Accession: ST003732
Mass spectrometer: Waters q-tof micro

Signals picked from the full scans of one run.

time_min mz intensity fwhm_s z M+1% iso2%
6.96 814.692 3.8e3 3 1 70 -
6.96 727.621 1.8e3 1 - - -
6.96 717.582 1.6e3 3 - - -
6.96 301.143 1.4e3 11 - - -
6.96 722.671 1.3e3 3 - - -
6.96 701.607 2.4e3 2 - - -
6.96 820.654 1.4e3 3 - - -
6.97 696.650 1.8e3 3 1 49 -
6.97 887.703 1.5e3 2 1 57 -
6.97 885.685 1.4e3 3 - - -
6.97 950.757 5.3e3 2 1 54 -
6.97 789.675 2.3e3 3 - - -
6.97 871.733 1.5e3 2 1 57 -
6.98 708.517 1.7e3 3 - - -
6.98 809.606 4.2e3 3 1 63 -
6.98 816.703 1.5e3 2 1 49 -
6.98 793.631 2.7e3 4 1 52 -
6.99 788.675 4.2e3 3 - - -
6.99 1080.838 2.2e3 3 1 84 25
7.00 367.335 1.7e3 3 - - -
7.00 990.721 1.6e3 2 1 55 -
7.00 1027.805 1.4e3 2 - - -
7.00 896.710 6.6e3 2 1 60 -
7.00 922.726 5.7e3 3 1 48 30
7.00 1007.814 2.2e3 2 - - -
7.01 1026.782 2.6e3 3 1 61 -
7.01 964.697 1.9e3 3 - - -
7.01 928.764 1.6e3 6 - - -
7.01 1052.800 2.1e3 3 1 74 47
7.02 326.378 1.4e3 13 - - -
7.03 791.680 1.4e3 2 - - -
7.04 770.635 5.4e3 5 - - -
7.04 805.702 4.4e3 5 - - -
7.04 636.662 2.3e3 2 1 49 -
7.04 848.693 2.3e3 3 1 59 -
7.04 722.512 1.3e3 2 - - -
7.04 786.607 6.9e3 5 - - -
7.04 886.663 1.5e3 2 - - -
7.05 718.601 2.1e3 5 - - -
7.05 806.705 2.6e3 5 1 39 -
7.05 753.673 1.7e3 3 - - -
7.05 787.609 3.0e3 6 - - -
7.05 906.848 2.5e3 4 1 67 19
7.05 793.704 2.0e3 3 1 51 -
7.06 766.687 9.7e3 4 - - -
7.06 769.632 9.3e3 6 - - -
7.06 771.629 1.7e3 3 - - -
7.06 636.652 1.7e3 1 - - -
7.06 762.594 1.5e3 2 - - -
7.06 779.686 5.6e3 4 - - -
7.06 578.588 3.1e3 2 - - -
7.06 600.568 2.0e3 2 1 42 -
7.06 733.574 6.2e3 4 1 46 25
7.06 788.610 1.4e3 3 - - -
7.07 717.601 4.6e3 4 - - -
7.07 790.693 4.5e3 9 1 64 -
7.07 792.703 4.0e3 5 - - -
7.07 767.691 3.3e3 4 1 31 -
7.07 712.644 9.5e3 4 1 46 15
7.07 780.690 3.0e3 3 - - -
7.08 1056.836 6.2e3 4 1 82 32
7.08 811.622 3.3e3 9 - - -
7.08 813.625 1.4e3 3 - - -
7.08 901.655 1.3e3 6 - - -
7.09 796.652 1.4e3 3 - - -
7.09 967.816 3.1e3 3 1 51 34
7.10 859.699 2.4e3 3 1 30 -
7.10 102.128 2.8e3 41 - - -
7.10 942.807 1.5e3 1 - - -
7.10 833.681 4.2e3 3 1 70 21
7.10 968.813 2.0e3 4 - - -
7.10 877.715 1.9e3 2 - - -
7.11 914.759 5.3e3 3 - - -
7.11 878.735 4.8e3 2 1 59 -
7.11 891.731 2.0e3 2 - - -
7.11 167.071 1.6e3 2 - - -
7.11 892.737 2.5e3 8 1 41 -
7.11 968.789 2.2e3 2 - - -
7.11 916.764 1.6e3 1 - - -
7.12 858.692 3.7e3 3 - - -
7.12 902.657 1.9e3 4 - - -
7.12 940.775 4.9e3 3 1 62 40
7.12 966.785 2.1e3 4 - - -
7.12 880.705 1.9e3 3 1 79 -
7.12 863.677 1.5e3 2 - - -
7.12 887.667 1.4e3 1 - - -
7.13 708.509 2.2e3 15 - - -
7.13 1028.805 6.1e3 2 1 57 -
7.13 678.676 6.0e3 2 1 49 13
7.13 716.636 3.8e3 2 1 69 22
7.13 700.659 8.9e3 2 1 46 -
7.13 660.665 8.1e3 2 1 48 13
7.13 716.630 3.2e3 2 - - -
7.13 736.729 2.8e3 2 - - -
7.13 992.804 2.2e3 3 1 59 -
7.13 837.636 1.9e3 4 1 49 -
7.13 913.668 1.7e3 4 - - -
7.13 952.780 1.7e3 3 1 76 -
7.13 722.507 1.4e3 14 - - -
7.13 737.743 1.4e3 1 - - -
7.14 856.652 1.4e3 1 - - -
7.14 790.567 1.8e3 4 - - -
7.14 1082.849 1.7e3 5 - - -
7.14 967.792 1.3e3 3 - - -
7.14 887.661 2.5e3 2 - - -
7.15 866.721 2.2e3 3 1 60 -
7.15 812.623 1.8e3 6 - - -
7.15 862.654 1.6e3 2 - - -
7.15 1004.796 1.4e3 2 - - -
7.15 769.625 1.4e3 3 - - -
7.15 1018.822 1.6e3 4 1 69 -
7.15 907.740 1.6e3 3 - - -
7.15 795.646 2.6e3 9 1 70 -
7.15 764.673 2.1e3 3 - - -
7.15 845.663 2.0e3 2 - - -
7.15 449.272 1.6e3 2 - - -
7.15 863.643 1.4e3 3 - - -
7.16 840.712 3.1e3 2 1 46 33
7.16 861.635 2.6e3 2 - - -
7.16 887.693 1.5e3 3 - - -
7.17 995.332 5.4e3 2 1 86 58
7.17 994.330 5.1e3 2 - - -
7.17 821.652 1.4e3 2 - - -
7.17 968.803 1.3e3 1 - - -
7.17 897.710 1.6e3 2 - - -
7.17 831.710 1.4e3 4 - - -
7.17 888.742 4.3e3 2 1 53 25
7.17 886.762 2.6e3 3 - - -
7.18 721.507 3.7e3 18 - - -
7.18 887.759 1.7e3 2 - - -
7.19 978.790 2.2e3 4 1 61 -
7.19 795.657 1.5e3 3 - - -
7.19 936.766 1.5e3 1 - - -
7.19 326.379 1.4e3 8 - - -
7.20 918.755 2.9e3 5 1 62 -
7.20 944.773 1.7e3 1 - - -
7.20 847.681 1.5e3 6 1 79 -
7.20 547.473 3.4e3 5 1 41 -
7.20 778.694 2.9e3 6 - - -
7.20 576.508 1.9e3 4 - - -
7.20 251.129 1.6e3 2 - - -
7.21 263.128 2.7e3 1 - - -
7.21 177.164 2.3e3 3 - - -
7.21 781.613 2.2e3 2 1 42 -
7.21 659.507 1.7e3 1 - - -
7.21 251.133 1.6e3 2 - - -
7.21 331.190 1.5e3 3 - - -
7.21 936.780 2.9e3 2 1 41 28
7.21 149.133 2.8e3 4 - - -
7.21 237.111 2.6e3 3 - - -
7.21 790.560 2.3e3 5 - - -
7.21 603.441 2.1e3 3 1 46 -
7.21 163.148 2.0e3 4 - - -
7.21 645.488 1.9e3 2 1 52 -
7.21 667.616 1.9e3 2 - - -
7.21 369.351 1.8e3 3 - - -
7.21 191.179 1.7e3 3 - - -
7.21 441.300 1.7e3 2 - - -
7.21 399.254 1.7e3 3 - - -
7.21 945.778 1.6e3 2 - - -
7.21 259.242 1.6e3 2 - - -
7.21 671.497 1.6e3 3 1 47 -
7.22 237.114 3.3e3 3 - - -
7.22 753.677 2.3e3 3 1 57 -
7.22 467.317 2.2e3 2 1 29 -
7.22 713.550 2.1e3 2 - - -
7.22 135.117 1.9e3 4 - - -
7.22 327.306 1.9e3 2 - - -
7.22 667.627 1.8e3 2 - - -
7.22 535.380 1.8e3 2 1 29 22
7.22 245.226 1.6e3 3 - - -
7.22 668.623 1.6e3 1 - - -
7.22 866.739 1.5e3 2 - - -
7.22 123.117 1.3e3 2 - - -
7.22 231.211 1.3e3 4 - - -
7.22 726.663 5.3e3 3 1 53 13
7.22 575.503 4.4e3 8 - - -
7.22 821.663 3.1e3 3 1 43 -
7.22 757.630 1.9e3 4 - - -
7.22 217.195 1.8e3 3 - - -
7.22 109.101 1.6e3 4 - - -
7.22 893.745 1.5e3 3 - - -
7.22 509.360 1.4e3 3 - - -
7.22 889.680 1.4e3 3 - - -
7.22 752.677 4.2e3 3 1 60 -
7.22 257.227 1.7e3 3 - - -
7.22 1056.818 1.4e3 2 - - -
7.23 817.713 2.8e3 4 1 38 24
7.23 573.486 1.4e3 5 - - -
7.23 1030.822 3.7e3 5 1 79 -
7.23 731.617 2.4e3 2 1 35 -
7.23 860.746 2.2e3 2 1 62 -
7.23 919.753 1.4e3 4 - - -
7.23 203.180 2.3e3 4 - - -
7.23 779.689 1.8e3 5 1 36 -
7.23 994.783 1.7e3 3 1 77 -
7.24 1056.839 3.6e3 4 1 62 19
7.24 175.148 1.8e3 3 - - -
7.24 1151.058 1.7e3 2 - - -
7.24 869.747 1.5e3 2 - - -
